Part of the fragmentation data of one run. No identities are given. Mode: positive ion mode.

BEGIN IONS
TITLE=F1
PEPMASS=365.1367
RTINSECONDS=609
365.139 999
90.977 161
226.953 141
158.965 93
163.001 72
237.115 41
219.066 36
253.928 32
363.171 29
148.014 27
163.153 25
228.963 24
297.000 23
241.121 22
END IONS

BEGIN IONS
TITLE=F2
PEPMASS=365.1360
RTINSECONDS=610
365.138 999
226.954 404
90.977 252
158.964 215
80.949 77
87.001 44
90.923 36
163.007 35
251.120 34
346.981 34
226.898 32
363.116 29
233.026 27
277.094 27
END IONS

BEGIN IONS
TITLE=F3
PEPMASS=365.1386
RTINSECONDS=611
365.138 999
158.966 197
226.953 154
90.976 97
162.997 26
363.137 26
133.834 23
363.173 23
163.016 20
123.043 19
299.116 18
235.080 16
115.075 13
138.066 13
END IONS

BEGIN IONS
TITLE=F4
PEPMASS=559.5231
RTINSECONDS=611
559.522 999
226.954 84
218.921 79
90.977 62
556.381 61
557.920 56
158.964 49
184.890 48
557.299 48
515.328 46
456.948 44
203.128 43
365.448 43
420.967 42
END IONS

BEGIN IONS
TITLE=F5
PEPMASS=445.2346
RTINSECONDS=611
443.341 999
158.963 197
226.953 197
331.946 174
443.256 147
195.966 105
399.236 92
443.226 92
389.172 87
234.012 76
326.222 73
184.035 71
80.947 69
179.079 69
END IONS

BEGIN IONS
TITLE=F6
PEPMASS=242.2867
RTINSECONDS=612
242.285 999
107.966 173
195.973 168
87.978 92
85.101 81
90.977 63
203.027 60
146.095 50
91.979 47
157.075 45
240.122 44
147.081 42
183.010 39
127.132 37
END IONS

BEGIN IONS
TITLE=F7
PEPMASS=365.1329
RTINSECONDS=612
226.954 999
158.964 872
90.978 824
163.988 250
163.076 239
307.186 229
363.146 202
363.280 202
90.956 175
253.931 175
363.239 159
195.970 154
125.091 149
227.952 143
END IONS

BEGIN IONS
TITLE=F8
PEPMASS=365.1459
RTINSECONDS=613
226.951 999
90.978 771
158.962 300
170.034 164
132.994 123
200.959 123
230.987 103
363.215 97
87.981 90
159.971 84
263.004 84
263.166 84
279.159 84
193.086 81
END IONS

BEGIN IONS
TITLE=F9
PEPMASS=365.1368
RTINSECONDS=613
365.139 999
226.953 290
90.978 162
158.965 150
363.220 35
363.251 26
165.091 22
307.160 20
347.112 20
177.022 19
200.954 18
187.096 16
80.947 16
153.053 15
END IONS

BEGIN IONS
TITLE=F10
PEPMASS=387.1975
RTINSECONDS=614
387.202 999
385.255 285
385.293 170
80.951 85
194.001 85
385.185 78
341.193 76
197.088 68
169.039 67
190.023 61
191.016 60
253.140 53
148.012 50
213.984 46
END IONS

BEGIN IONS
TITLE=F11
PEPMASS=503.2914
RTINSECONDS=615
503.288 999
501.337 205
457.278 112
337.101 88
501.247 87
369.013 75
301.013 63
226.953 61
235.963 61
399.238 58
485.012 55
232.985 54
237.154 49
249.987 46
END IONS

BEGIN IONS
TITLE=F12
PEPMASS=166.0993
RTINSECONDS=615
166.099 999
124.088 692
125.087 77
148.090 72
84.044 40
107.047 37
151.009 23
76.903 20
149.076 19
126.057 18
85.038 17
122.084 17
124.963 17
121.074 15
END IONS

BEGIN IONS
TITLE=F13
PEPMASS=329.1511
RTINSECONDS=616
90.976 999
158.964 302
207.120 272
80.028 213
195.975 193
263.955 188
289.152 168
255.118 163
327.137 153
205.207 143
193.027 129
123.108 124
191.025 124
327.213 124
END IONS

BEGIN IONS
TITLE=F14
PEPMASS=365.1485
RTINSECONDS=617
226.953 999
158.967 693
90.977 602
363.211 94
243.108 76
363.182 74
228.952 67
123.043 64
209.077 64
227.959 64
306.183 64
363.304 60
149.067 58
305.169 58
END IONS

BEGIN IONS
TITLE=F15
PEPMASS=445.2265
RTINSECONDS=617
443.338 999
263.958 396
333.103 171
399.237 143
152.969 116
443.237 116
399.925 110
195.995 94
277.057 94
243.942 91
194.091 88
195.972 88
283.151 88
240.968 85
END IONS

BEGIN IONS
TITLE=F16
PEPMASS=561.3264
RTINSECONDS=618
559.521 999
561.327 420
559.385 411
282.282 90
295.897 80
310.309 76
515.318 67
226.950 57
158.962 46
205.085 42
184.916 33
241.986 33
191.015 31
254.983 31
END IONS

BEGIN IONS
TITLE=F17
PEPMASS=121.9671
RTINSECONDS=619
121.967 999
78.042 90
83.061 72
END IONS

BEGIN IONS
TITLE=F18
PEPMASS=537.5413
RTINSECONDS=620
282.278 999
537.535 632
299.307 353
283.284 211
300.309 101
281.294 97
233.035 81
226.957 80
490.104 80
104.011 72
298.965 72
259.015 68
333.208 68
74.916 66
END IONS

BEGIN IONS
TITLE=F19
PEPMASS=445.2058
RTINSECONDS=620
443.343 999
443.246 177
263.955 138
226.961 135
331.949 114
443.287 114
147.018 107
152.968 89
385.163 84
259.037 82
399.215 79
87.050 77
195.979 77
140.976 75
END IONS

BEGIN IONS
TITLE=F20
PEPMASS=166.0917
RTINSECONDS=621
124.088 999
125.084 146
125.071 120
148.088 80
84.041 54
116.976 24
81.044 23
110.072 22
107.061 22
149.081 22
END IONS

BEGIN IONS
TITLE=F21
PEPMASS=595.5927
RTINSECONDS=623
504.932 999
226.956 390
195.972 363
368.954 349
263.965 199
386.967 196
158.966 191
505.929 177
235.964 165
331.949 165
213.983 157
436.938 150
362.929 142
303.951 128
END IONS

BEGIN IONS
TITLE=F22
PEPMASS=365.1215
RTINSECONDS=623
158.965 999
226.956 772
90.977 399
226.931 312
227.958 203
363.183 129
363.222 129
162.996 125
304.040 115
308.172 112
249.160 108
207.874 105
101.063 95
322.970 95
END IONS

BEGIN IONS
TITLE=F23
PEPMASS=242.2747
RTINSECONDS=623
195.971 999
90.978 932
173.986 483
185.115 483
148.091 466
129.072 449
201.121 416
152.964 400
160.063 383
174.993 350
187.097 333
213.982 333
END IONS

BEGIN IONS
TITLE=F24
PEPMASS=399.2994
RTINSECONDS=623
397.298 999
311.296 489
226.953 434
195.974 413
397.189 391
295.175 348
233.024 337
397.333 326
90.974 304
227.951 304
320.019 304
147.016 293
315.137 282
339.188 282
END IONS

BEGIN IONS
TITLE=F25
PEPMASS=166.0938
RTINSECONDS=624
166.098 999
124.087 751
125.088 149
84.043 74
148.088 59
109.087 23
123.093 22
149.092 22
124.036 21
149.113 21
82.030 20
147.090 20
83.059 16
83.020 15
END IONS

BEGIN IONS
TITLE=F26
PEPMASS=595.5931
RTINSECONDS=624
504.928 999
235.963 420
226.945 367
386.966 307
195.971 225
263.963 222
408.949 222
362.927 174
368.956 172
310.306 164
595.600 159
271.275 145
262.958 140
295.162 137
END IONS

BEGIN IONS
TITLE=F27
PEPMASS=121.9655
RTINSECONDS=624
121.967 999
103.952 76
108.067 49
78.028 39
END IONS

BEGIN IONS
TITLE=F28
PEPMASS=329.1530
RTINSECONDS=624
329.158 999
90.979 210
283.150 106
255.111 85
158.964 75
191.014 69
207.120 63
193.993 59
258.967 57
192.032 55
90.959 51
259.055 51
283.199 51
179.103 49
END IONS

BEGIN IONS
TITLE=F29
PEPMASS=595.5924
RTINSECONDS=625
504.928 999
195.970 375
235.967 252
505.918 186
226.951 178
368.960 178
408.951 167
331.954 153
550.956 145
504.842 134
158.963 131
386.967 131
504.881 123
300.948 107
END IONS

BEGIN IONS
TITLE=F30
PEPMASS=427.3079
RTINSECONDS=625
427.305 999
158.965 119
226.950 115
123.046 91
425.216 81
90.975 77
189.018 65
235.139 62
107.965 56
425.245 54
425.297 54
181.081 50
152.006 48
162.997 48
END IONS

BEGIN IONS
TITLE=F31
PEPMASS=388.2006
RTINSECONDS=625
388.203 999
341.198 683
191.016 561
168.039 511
173.995 374
87.978 309
195.973 309
135.007 259
169.034 259
320.956 223
190.014 208
349.413 208
85.098 201
148.011 194
END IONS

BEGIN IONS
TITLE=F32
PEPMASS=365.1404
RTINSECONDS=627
365.138 999
226.951 165
90.977 133
158.964 50
195.974 39
363.216 38
243.112 32
163.001 32
227.951 29
307.154 28
170.037 26
227.032 23
228.953 22
363.183 22
END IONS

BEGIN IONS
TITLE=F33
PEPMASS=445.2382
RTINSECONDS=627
445.241 999
443.337 543
399.235 180
90.978 148
443.223 138
233.030 108
152.962 98
263.962 98
226.954 92
158.961 84
223.941 74
215.077 63
121.064 56
80.949 53
END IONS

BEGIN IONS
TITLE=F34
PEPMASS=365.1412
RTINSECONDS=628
365.138 999
90.977 239
226.952 213
158.966 154
363.202 45
214.043 28
363.137 28
307.233 24
243.099 24
227.963 21
176.959 20
195.066 20
307.800 19
131.106 18
END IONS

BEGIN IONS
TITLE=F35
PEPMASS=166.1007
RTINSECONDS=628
166.098 999
124.086 648
148.086 113
125.083 96
83.059 61
149.086 40
150.073 37
150.092 35
151.014 33
85.076 25
109.101 22
122.084 20
82.022 18
108.055 16
END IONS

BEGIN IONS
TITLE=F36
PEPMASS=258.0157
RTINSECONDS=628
90.978 999
87.976 331
190.022 241
104.009 217
147.027 210
191.065 114
162.129 110
122.023 97
199.084 97
163.105 94
103.971 80
256.301 80
127.072 77
218.131 74
END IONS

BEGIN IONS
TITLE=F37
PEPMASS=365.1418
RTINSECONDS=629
365.138 999
226.952 163
158.966 128
90.976 88
163.000 28
363.186 20
299.138 19
161.004 18
92.978 18
170.971 18
213.995 18
322.173 15
266.140 14
295.882 13
END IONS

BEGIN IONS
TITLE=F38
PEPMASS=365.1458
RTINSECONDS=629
226.952 999
90.977 858
158.966 834
363.207 360
230.988 219
253.938 164
295.893 141
297.129 133
161.010 129
249.115 129
85.028 110
243.113 110
326.995 110
121.100 102
END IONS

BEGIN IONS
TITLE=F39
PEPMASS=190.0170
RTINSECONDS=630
104.009 999
122.020 207
104.999 202
147.009 192
87.979 145
148.008 105
190.021 105
150.074 92
163.087 67
133.064 65
110.059 62
120.990 62
173.079 60
147.049 57
END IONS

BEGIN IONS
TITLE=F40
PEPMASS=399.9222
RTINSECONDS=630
226.951 999
90.975 834
263.950 505
397.290 493
233.020 480
87.980 404
172.976 404
197.090 379
398.322 379
397.424 367
228.949 354
238.119 354
251.168 341
148.016 329
END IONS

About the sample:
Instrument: impact
Method: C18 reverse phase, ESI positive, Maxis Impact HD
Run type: standard
Title: Malawi Legume Study
